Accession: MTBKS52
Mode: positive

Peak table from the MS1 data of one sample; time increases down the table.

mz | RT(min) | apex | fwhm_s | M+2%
103.972 | 18.27 | 3.0e0 | 4 | -
590.665 | 18.27 | 2.0e0 | 4 | -
171.998 | 18.27 | 1.5e1 | 8 | -
435.725 | 18.27 | 5.1e0 | 4 | -
433.808 | 18.27 | 2.0e0 | 6 | -
433.736 | 18.28 | 3.0e0 | 4 | -
363.794 | 18.29 | 2.7e1 | 6 | -
124.963 | 18.29 | 6.1e0 | 5 | -
139.021 | 18.29 | 5.1e0 | 3 | -
110.525 | 18.30 | 4.1e0 | 5 | -
410.797 | 18.31 | 6.1e0 | 4 | -
117.940 | 18.32 | 2.2e1 | 5 | -
105.966 | 18.32 | 5.9e0 | 4 | -
126.985 | 18.32 | 5.1e0 | 4 | -
453.795 | 18.33 | 1.5e1 | 5 | -
125.965 | 18.34 | 6.8e0 | 6 | -
206.927 | 18.34 | 4.1e0 | 3 | -
102.095 | 18.34 | 4.1e0 | 3 | -
103.958 | 18.35 | 4.1e0 | 5 | -
143.321 | 18.35 | 2.0e0 | 4 | -
110.016 | 18.36 | 1.3e1 | 6 | -
163.943 | 18.36 | 8.1e0 | 5 | -
115.987 | 18.36 | 7.5e0 | 5 | -
195.922 | 18.36 | 6.7e0 | 7 | -
185.976 | 18.36 | 5.1e0 | 4 | -
111.018 | 18.38 | 1.1e1 | 6 | -
455.761 | 18.38 | 7.1e0 | 6 | -
276.898 | 18.39 | 1.8e1 | 5 | -
146.984 | 18.39 | 4.9e0 | 4 | -
573.642 | 18.39 | 2.0e0 | 5 | -
201.017 | 18.40 | 7.0e0 | 6 | -
300.908 | 18.41 | 5.1e0 | 6 | -
169.981 | 18.41 | 4.1e0 | 3 | -
145.934 | 18.42 | 3.4e1 | 17 | -
363.797 | 18.42 | 1.8e1 | 6 | -
115.973 | 18.43 | 1.4e1 | 3 | -
380.799 | 18.43 | 3.0e0 | 4 | -
112.961 | 18.43 | 2.1e1 | 9 | -
142.815 | 18.43 | 2.0e0 | 6 | -
184.985 | 18.45 | 9.3e0 | 3 | -
130.011 | 18.45 | 6.1e0 | 4 | -
111.972 | 18.46 | 2.3e1 | 9 | -
259.870 | 18.47 | 6.9e0 | 3 | -
195.916 | 18.47 | 5.1e0 | 5 | -
142.815 | 18.47 | 2.0e0 | 6 | -
187.969 | 18.48 | 3.0e0 | 5 | -
117.939 | 18.49 | 2.3e1 | 9 | -
193.923 | 18.49 | 1.2e1 | 8 | -
140.999 | 18.49 | 6.0e0 | 3 | -
274.879 | 18.49 | 3.0e0 | 4 | -
236.948 | 18.50 | 7.1e0 | 6 | -
102.019 | 18.50 | 4.1e0 | 3 | -
471.801 | 18.50 | 3.0e0 | 3 | -
195.995 | 18.50 | 3.0e0 | 5 | -
140.967 | 18.51 | 9.1e0 | 3 | -
155.975 | 18.51 | 6.1e0 | 3 | -
276.882 | 18.51 | 5.1e0 | 4 | -
143.963 | 18.53 | 3.6e1 | 12 | -
100.937 | 18.53 | 1.3e1 | 9 | -
147.941 | 18.53 | 5.1e0 | 2 | -
102.094 | 18.53 | 4.1e0 | 3 | -
146.947 | 18.54 | 1.4e1 | 4 | -
101.934 | 18.54 | 3.0e0 | 5 | -
261.884 | 18.54 | 9.1e0 | 4 | -
151.955 | 18.54 | 3.0e0 | 2 | -
139.970 | 18.56 | 3.2e1 | 4 | -
100.932 | 18.56 | 1.1e1 | 6 | -
125.971 | 18.56 | 8.6e0 | 3 | -
103.965 | 18.56 | 3.0e0 | 3 | -
135.950 | 18.57 | 2.1e1 | 10 | -
363.805 | 18.57 | 9.1e0 | 6 | -
186.964 | 18.58 | 3.9e1 | 5 | -
217.877 | 18.59 | 3.0e0 | 3 | -
453.777 | 18.60 | 6.3e0 | 4 | -
105.944 | 18.60 | 3.0e0 | 3 | -
139.967 | 18.61 | 3.1e1 | 4 | -
112.965 | 18.61 | 1.1e1 | 7 | -
243.890 | 18.61 | 2.0e0 | 3 | -
145.933 | 18.62 | 3.2e1 | 3 | -
156.972 | 18.62 | 1.0e1 | 8 | -
125.967 | 18.63 | 2.0e0 | 6 | -
512.835 | 18.64 | 6.7e0 | 9 | -
159.974 | 18.65 | 2.2e1 | 14 | -
415.777 | 18.65 | 4.1e0 | 3 | -
149.950 | 18.66 | 7.1e0 | 6 | -
102.097 | 18.67 | 4.1e0 | 6 | -
300.912 | 18.67 | 3.0e0 | 4 | -
101.048 | 18.67 | 2.0e0 | 5 | -
142.964 | 18.68 | 3.1e1 | 18 | -
112.961 | 18.68 | 1.0e1 | 4 | -
112.966 | 18.70 | 1.0e1 | 6 | -
102.011 | 18.70 | 4.1e0 | 5 | -
287.885 | 18.70 | 4.1e0 | 4 | -
246.867 | 18.71 | 2.1e1 | 9 | -
241.892 | 18.71 | 7.1e0 | 6 | -
129.956 | 18.71 | 4.1e0 | 5 | -
135.943 | 18.71 | 1.9e1 | 7 | -
130.013 | 18.71 | 3.2e0 | 6 | -
259.855 | 18.71 | 3.0e0 | 4 | -
107.957 | 18.72 | 1.1e1 | 3 | -
119.946 | 18.72 | 2.0e0 | 3 | -
139.970 | 18.73 | 2.8e1 | 6 | -
157.999 | 18.73 | 5.1e0 | 6 | -
102.972 | 18.73 | 2.0e0 | 4 | -
111.026 | 18.74 | 4.1e0 | 3 | -
114.942 | 18.74 | 3.8e0 | 3 | -
234.870 | 18.74 | 2.0e0 | 5 | -
154.967 | 18.77 | 7.7e0 | 9 | -
144.967 | 18.78 | 6.1e0 | 5 | -
254.882 | 18.79 | 3.0e0 | 4 | -
145.931 | 18.81 | 3.8e1 | 4 | -
258.893 | 18.81 | 2.1e1 | 7 | -
246.872 | 18.82 | 1.7e1 | 4 | -
100.937 | 18.82 | 1.5e1 | 5 | -
101.050 | 18.82 | 3.0e0 | 2 | -
118.943 | 18.83 | 3.5e1 | 4 | -
114.970 | 18.83 | 1.2e1 | 4 | -
139.969 | 18.84 | 2.4e1 | 3 | -
318.799 | 18.86 | 3.0e0 | 6 | -
112.960 | 18.87 | 1.2e1 | 5 | -
118.946 | 18.87 | 3.8e1 | 54 | -
163.943 | 18.87 | 1.2e1 | 5 | -
186.956 | 18.88 | 3.3e1 | 4 | -
102.016 | 18.88 | 4.1e0 | 2 | -
145.939 | 18.89 | 3.4e1 | 7 | -
157.963 | 18.89 | 3.0e0 | 3 | -
182.975 | 18.90 | 1.4e1 | 6 | -
139.022 | 18.90 | 5.1e0 | 5 | -
102.090 | 18.90 | 5.1e0 | 7 | -
131.942 | 18.90 | 4.1e0 | 4 | -
256.854 | 18.91 | 3.0e0 | 6 | -
161.974 | 18.92 | 4.1e0 | 4 | -
146.941 | 18.93 | 2.3e1 | 10 | -
107.955 | 18.93 | 1.0e1 | 4 | -
111.968 | 18.93 | 5.1e0 | 4 | -
147.946 | 18.93 | 5.1e0 | 5 | -
145.934 | 18.96 | 3.8e1 | 5 | -
195.915 | 18.96 | 8.1e0 | 3 | -
115.969 | 18.97 | 3.0e0 | 5 | -
245.878 | 18.97 | 3.0e0 | 3 | -
258.889 | 18.98 | 2.2e1 | 11 | -
235.884 | 18.98 | 8.2e0 | 5 | -
139.966 | 18.99 | 1.9e1 | 7 | -
114.968 | 18.99 | 1.4e1 | 7 | -
140.959 | 18.99 | 6.1e0 | 4 | -
101.974 | 19.00 | 5.7e0 | 6 | -
112.956 | 19.01 | 7.1e0 | 3 | -
144.963 | 19.01 | 6.1e0 | 4 | -
153.962 | 19.01 | 3.0e0 | 7 | -
111.031 | 19.02 | 5.1e0 | 6 | -
235.869 | 19.04 | 9.0e0 | 2 | -
105.963 | 19.04 | 3.0e0 | 8 | -
159.971 | 19.05 | 1.8e1 | 8 | -
182.985 | 19.05 | 1.2e1 | 4 | -
133.957 | 19.05 | 3.0e0 | 6 | -
246.867 | 19.06 | 1.3e1 | 4 | -
145.938 | 19.07 | 3.4e1 | 6 | -
128.953 | 19.07 | 3.3e1 | 8 | -
163.943 | 19.08 | 1.9e1 | 5 | -
130.967 | 19.09 | 2.7e1 | 4 | -
125.964 | 19.09 | 3.0e0 | 8 | -
102.095 | 19.10 | 6.1e0 | 4 | -
112.960 | 19.11 | 7.1e0 | 3 | -
193.925 | 19.11 | 5.1e0 | 9 | -
101.048 | 19.11 | 3.2e0 | 3 | -
111.972 | 19.12 | 8.1e0 | 6 | -
157.033 | 19.13 | 2.0e0 | 3 | -
117.937 | 19.14 | 3.0e1 | 14 | -
143.963 | 19.15 | 3.2e1 | 20 | -
145.935 | 19.16 | 3.6e1 | 20 | -
281.040 | 19.16 | 6.1e0 | 6 | -
303.890 | 19.18 | 9.1e0 | 3 | -
258.889 | 19.19 | 1.7e1 | 4 | -
131.932 | 19.19 | 4.1e0 | 3 | -
111.975 | 19.20 | 6.1e0 | 2 | -
223.907 | 19.20 | 2.0e0 | 3 | -
156.967 | 19.20 | 5.1e0 | 2 | -
153.947 | 19.21 | 4.1e0 | 9 | -
124.959 | 19.22 | 3.0e0 | 4 | -
101.971 | 19.23 | 5.1e0 | 3 | -
101.941 | 19.23 | 2.0e0 | 2 | -
112.956 | 19.25 | 5.1e0 | 6 | -
111.029 | 19.25 | 4.1e0 | 3 | -
159.972 | 19.26 | 9.1e0 | 7 | -
111.970 | 19.26 | 3.0e0 | 2 | -
425.784 | 19.27 | 3.0e0 | 4 | -
144.944 | 19.28 | 3.0e0 | 6 | -
112.964 | 19.30 | 7.1e0 | 5 | -
139.987 | 19.31 | 6.3e0 | 3 | -
193.938 | 19.31 | 5.1e0 | 4 | -
275.903 | 19.31 | 3.0e0 | 2 | -
165.055 | 19.32 | 2.0e0 | 5 | -
117.940 | 19.33 | 3.8e1 | 9 | -
143.961 | 19.33 | 2.7e1 | 6 | -
107.956 | 19.33 | 1.4e1 | 4 | -
156.964 | 19.33 | 5.1e0 | 5 | -
187.966 | 19.35 | 5.1e0 | 6 | -
146.943 | 19.36 | 1.2e1 | 3 | -
182.978 | 19.36 | 1.1e1 | 4 | -
146.937 | 19.36 | 1.4e1 | 5 | -
116.950 | 19.36 | 4.1e0 | 4 | -
107.953 | 19.37 | 1.5e1 | 2 | -
262.865 | 19.37 | 1.1e1 | 4 | -
114.972 | 19.39 | 7.1e0 | 8 | -
102.091 | 19.42 | 8.1e0 | 10 | -
124.957 | 19.42 | 3.0e0 | 4 | -
143.963 | 19.44 | 2.4e1 | 7 | -
149.954 | 19.46 | 4.1e0 | 3 | -
